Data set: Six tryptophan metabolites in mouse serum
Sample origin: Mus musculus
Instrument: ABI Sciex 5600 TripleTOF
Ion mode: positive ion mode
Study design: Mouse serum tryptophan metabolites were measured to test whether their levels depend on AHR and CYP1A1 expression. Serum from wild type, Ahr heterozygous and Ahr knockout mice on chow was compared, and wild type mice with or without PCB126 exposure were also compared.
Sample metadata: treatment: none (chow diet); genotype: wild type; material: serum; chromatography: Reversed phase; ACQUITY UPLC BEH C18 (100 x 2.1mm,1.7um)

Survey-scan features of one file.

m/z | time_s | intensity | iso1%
553.2550 | 1046 | 2.9e3 | -
788.5269 | 1046 | 2.2e3 | -
755.6028 | 1046 | 1.9e3 | -
845.5271 | 1046 | 1.3e3 | -
835.0367 | 1046 | 9.5e2 | -
243.8838 | 1046 | 5.1e2 | -
817.5740 | 1049 | 2.4e3 | -
868.5287 | 1049 | 2.3e3 | -
878.5285 | 1049 | 1.5e3 | -
951.5573 | 1052 | 2.6e3 | -
776.5701 | 1052 | 1.9e3 | -
270.2277 | 1052 | 1.7e3 | -
892.5940 | 1052 | 1.6e3 | -
823.5422 | 1052 | 1.5e3 | -
816.8153 | 1052 | 1.4e3 | -
705.5740 | 1052 | 1.3e3 | -
701.4690 | 1052 | 6.4e2 | -
820.5352 | 1054 | 1.5e3 | -
930.5757 | 1054 | 1.4e3 | -
899.6960 | 1054 | 1.2e3 | -
467.3726 | 1054 | 8.5e2 | -
399.3051 | 1054 | 6.5e2 | -
819.5737 | 1057 | 2.8e3 | -
928.4753 | 1057 | 2.8e3 | -
734.5910 | 1057 | 1.9e3 | -
792.5898 | 1057 | 1.9e3 | -
446.3706 | 1057 | 1.8e3 | -
423.2687 | 1057 | 1.6e3 | -
825.5350 | 1057 | 1.5e3 | -
822.5875 | 1057 | 1.3e3 | -
688.4492 | 1057 | 8.9e2 | -
124.0869 | 1057 | 7.0e2 | -
834.5840 | 1059 | 2.2e3 | -
359.1659 | 1059 | 1.7e3 | -
850.6004 | 1059 | 1.2e3 | -
843.5909 | 1059 | 1.0e3 | -
775.5644 | 1062 | 2.3e3 | -
685.4319 | 1062 | 1.0e3 | -
724.5343 | 1062 | 8.9e2 | -
898.4669 | 1062 | 6.0e2 | -
811.5848 | 1065 | 2.0e3 | -
803.5485 | 1065 | 1.5e3 | -
745.5964 | 1065 | 1.3e3 | -
788.5120 | 1065 | 1.1e3 | -
847.5498 | 1067 | 2.4e3 | -
760.5705 | 1067 | 2.3e3 | -
391.2833 | 1067 | 1.5e3 | -
826.5886 | 1067 | 1.2e3 | -
126.9597 | 1067 | 9.7e2 | -
849.5725 | 1070 | 2.6e3 | -
730.5342 | 1070 | 2.5e3 | -
772.5533 | 1070 | 2.5e3 | -
928.7213 | 1070 | 1.4e3 | -
873.5695 | 1070 | 9.8e2 | -
433.2482 | 1070 | 8.5e2 | -
818.0545 | 1072 | 1.6e3 | -
532.3545 | 1072 | 1.1e3 | -
342.2769 | 1072 | 1.1e3 | -
833.0209 | 1072 | 6.7e2 | -
823.5553 | 1075 | 1.9e3 | -
782.6473 | 1075 | 1.4e3 | -
799.5653 | 1075 | 1.3e3 | -
385.1709 | 1075 | 1.1e3 | -
813.4902 | 1075 | 5.4e2 | -
432.7446 | 1077 | 2.4e3 | -
755.5769 | 1077 | 2.3e3 | -
765.5491 | 1077 | 1.7e3 | -
868.5272 | 1077 | 1.6e3 | -
925.6990 | 1077 | 1.1e3 | -
431.2553 | 1080 | 1.2e3 | -
793.5528 | 1083 | 2.6e3 | -
745.5463 | 1083 | 1.7e3 | -
443.3286 | 1083 | 1.4e3 | -
930.5657 | 1083 | 1.3e3 | -
341.1628 | 1083 | 1.3e3 | -
250.1766 | 1083 | 1.2e3 | -
426.9986 | 1083 | 1.1e3 | -
853.5553 | 1085 | 2.8e3 | -
211.1687 | 1085 | 2.2e3 | -
193.1578 | 1085 | 2.2e3 | -
764.5555 | 1085 | 2.1e3 | -
789.5215 | 1085 | 1.8e3 | -
524.3697 | 1085 | 1.7e3 | -
803.6066 | 1085 | 1.4e3 | -
808.6698 | 1085 | 1.4e3 | -
183.1375 | 1085 | 1.1e3 | -
788.6119 | 1085 | 1.1e3 | -
813.5408 | 1088 | 2.7e3 | -
906.5719 | 1088 | 2.3e3 | -
913.8461 | 1088 | 2.2e3 | -
608.4613 | 1088 | 2.2e3 | 51
520.3380 | 1088 | 2.1e3 | -
838.5580 | 1088 | 1.9e3 | -
914.8963 | 1088 | 1.3e3 | -
775.5562 | 1088 | 1.1e3 | -
752.5153 | 1090 | 2.1e3 | -
814.5544 | 1090 | 1.8e3 | -
788.5303 | 1090 | 1.7e3 | -
848.5593 | 1093 | 2.3e3 | -
833.5305 | 1093 | 1.8e3 | -
878.5258 | 1093 | 7.5e2 | -
870.5455 | 1096 | 2.6e3 | -
787.5947 | 1096 | 2.3e3 | -
844.5410 | 1096 | 1.4e3 | -
776.5734 | 1096 | 1.1e3 | -
122.0955 | 1096 | 1.0e3 | -
384.2447 | 1096 | 8.7e2 | -
816.8231 | 1098 | 2.4e3 | -
782.6327 | 1098 | 2.0e3 | -
789.5351 | 1098 | 1.6e3 | -
387.1600 | 1098 | 7.8e2 | -
501.3750 | 1101 | 2.8e3 | -
869.5234 | 1101 | 2.5e3 | -
872.5710 | 1101 | 1.7e3 | -
679.4709 | 1101 | 1.0e3 | -
84.9943 | 1101 | 9.4e2 | -
701.5607 | 1103 | 2.7e3 | -
385.1648 | 1103 | 2.6e3 | -
821.5336 | 1103 | 2.1e3 | -
786.5770 | 1106 | 1.5e3 | -
386.1693 | 1106 | 1.1e3 | -
452.3929 | 1106 | 9.9e2 | -
479.3303 | 1109 | 2.5e3 | -
815.5386 | 1109 | 1.6e3 | -
892.5864 | 1109 | 1.3e3 | -
143.9580 | 1109 | 5.0e2 | -
574.3833 | 1111 | 2.8e3 | -
430.3758 | 1111 | 2.6e3 | -
822.0202 | 1111 | 2.2e3 | -
430.2477 | 1111 | 1.4e3 | -
816.5216 | 1111 | 9.7e2 | -
790.6780 | 1114 | 2.4e3 | -
228.1933 | 1114 | 8.8e2 | -
823.5452 | 1116 | 2.6e3 | -
896.5558 | 1116 | 2.3e3 | -
319.1620 | 1116 | 1.5e3 | -
813.5433 | 1119 | 2.6e3 | -
816.5702 | 1119 | 2.3e3 | -
826.5816 | 1119 | 2.1e3 | -
822.5613 | 1119 | 2.0e3 | -
928.4795 | 1119 | 1.8e3 | -
800.5760 | 1119 | 1.6e3 | -
796.5471 | 1119 | 1.6e3 | -
774.5713 | 1119 | 1.4e3 | -
483.3616 | 1119 | 1.1e3 | -
909.4917 | 1122 | 2.0e3 | -
423.7665 | 1122 | 1.8e3 | -
418.7422 | 1122 | 1.6e3 | -
850.5791 | 1122 | 1.4e3 | -
788.5411 | 1122 | 9.1e2 | -
502.3279 | 1124 | 2.8e3 | -
769.5551 | 1124 | 2.5e3 | -
805.6071 | 1124 | 2.2e3 | -
819.5727 | 1124 | 2.2e3 | -
83.9964 | 1124 | 1.2e3 | -
802.5317 | 1127 | 2.9e3 | -
469.3608 | 1127 | 1.7e3 | -
433.7456 | 1127 | 1.3e3 | -
796.5093 | 1127 | 9.9e2 | -
265.2518 | 1129 | 2.8e3 | -
752.5162 | 1129 | 2.3e3 | -
840.5249 | 1129 | 2.3e3 | -
833.5217 | 1129 | 2.3e3 | -
753.5216 | 1129 | 2.1e3 | -
780.0691 | 1129 | 2.1e3 | -
479.3342 | 1129 | 1.6e3 | -
754.5315 | 1132 | 2.4e3 | -
877.5743 | 1132 | 2.3e3 | -
731.6006 | 1132 | 2.0e3 | -
806.0572 | 1132 | 2.0e3 | -
824.0331 | 1134 | 2.7e3 | -
410.7603 | 1134 | 1.9e3 | -
791.6869 | 1134 | 1.8e3 | -
897.5342 | 1134 | 1.7e3 | -
868.5242 | 1134 | 1.6e3 | -
342.2769 | 1134 | 1.4e3 | -
810.5153 | 1134 | 1.3e3 | -
601.9134 | 1134 | 1.2e3 | -
822.5166 | 1134 | 1.1e3 | -
803.5991 | 1134 | 1.0e3 | -
846.5579 | 1137 | 2.5e3 | 72
866.5843 | 1137 | 2.3e3 | -
524.3688 | 1137 | 1.3e3 | -
872.5436 | 1137 | 1.0e3 | -
269.2450 | 1137 | 9.5e2 | -
755.5380 | 1140 | 1.9e3 | -
929.4702 | 1140 | 1.7e3 | -
826.5463 | 1140 | 1.5e3 | -
621.2997 | 1140 | 1.4e3 | -
430.2459 | 1140 | 1.3e3 | -
501.3758 | 1140 | 1.0e3 | -
604.2956 | 1140 | 1.0e3 | -
391.2836 | 1140 | 9.6e2 | -
309.1300 | 1140 | 7.7e2 | -
787.6008 | 1142 | 2.1e3 | -
896.5397 | 1142 | 1.9e3 | -
890.5182 | 1142 | 1.3e3 | -
886.5105 | 1142 | 1.1e3 | -
836.8978 | 1142 | 1.0e3 | -
415.2752 | 1142 | 8.8e2 | -
419.7468 | 1145 | 2.3e3 | -
817.0481 | 1145 | 2.3e3 | -
814.0384 | 1145 | 2.2e3 | -
827.5501 | 1145 | 2.0e3 | -
823.5575 | 1145 | 1.8e3 | -
819.5446 | 1145 | 1.5e3 | -
905.4755 | 1145 | 1.2e3 | -
411.2639 | 1145 | 1.1e3 | -
796.5373 | 1145 | 9.5e2 | -
337.1658 | 1145 | 9.4e2 | -
443.3315 | 1145 | 9.2e2 | -
397.1813 | 1145 | 8.3e2 | -
353.1571 | 1145 | 8.2e2 | -
734.5949 | 1145 | 7.1e2 | -
703.5711 | 1147 | 2.7e3 | 68
701.5585 | 1147 | 2.7e3 | -
356.2933 | 1147 | 2.2e3 | 35
331.2622 | 1147 | 2.0e3 | -
797.5334 | 1147 | 1.7e3 | -
343.2842 | 1147 | 8.1e2 | -
213.1090 | 1147 | 7.7e2 | -
837.0259 | 1147 | 7.7e2 | -
786.5021 | 1150 | 1.7e3 | -
787.5180 | 1150 | 1.4e3 | -
418.7489 | 1150 | 8.4e2 | -
250.1754 | 1150 | 5.5e2 | -
603.2912 | 1153 | 2.4e3 | -
643.2826 | 1153 | 1.3e3 | -
439.2498 | 1153 | 7.6e2 | -
413.2657 | 1155 | 4.3e2 | -
245.0769 | 1163 | 1.4e2 | -
674.2128 | 1166 | 2.4e2 | -
245.8809 | 1166 | 1.5e2 | -
135.9254 | 1166 | 1.3e2 | -
253.9072 | 1168 | 3.6e2 | -
312.8056 | 1168 | 3.5e2 | -
353.8326 | 1168 | 2.8e2 | -
290.8578 | 1168 | 2.6e2 | -
331.8850 | 1168 | 2.6e2 | -
429.7337 | 1168 | 2.4e2 | -
313.8129 | 1168 | 2.4e2 | -
196.8854 | 1168 | 1.9e2 | -
239.0898 | 1168 | 1.8e2 | -
225.9111 | 1168 | 8.8e1 | -
212.8807 | 1171 | 5.8e2 | -
370.8353 | 1173 | 7.3e2 | 33
329.8107 | 1173 | 2.6e2 | -
368.8395 | 1173 | 1.3e2 | -
324.8513 | 1173 | 1.1e2 | -
285.8222 | 1176 | 2.1e2 | -
479.7088 | 1176 | 1.8e2 | -
329.8067 | 1176 | 1.7e2 | -
252.8277 | 1176 | 1.0e2 | -
479.7137 | 1178 | 2.8e2 | -
336.1292 | 1178 | 8.6e1 | -
372.7607 | 1181 | 1.8e2 | -
149.9557 | 1184 | 2.9e2 | -
304.8297 | 1184 | 1.8e2 | -
362.7798 | 1184 | 1.7e2 | -
320.8203 | 1184 | 1.2e2 | -
135.9448 | 1184 | 1.2e2 | -
362.7999 | 1184 | 9.9e1 | -
495.8131 | 1186 | 2.0e2 | -
310.8457 | 1186 | 1.4e2 | -
517.6799 | 1186 | 1.3e2 | -
187.9062 | 1186 | 1.3e2 | -
280.8648 | 1186 | 8.7e1 | -
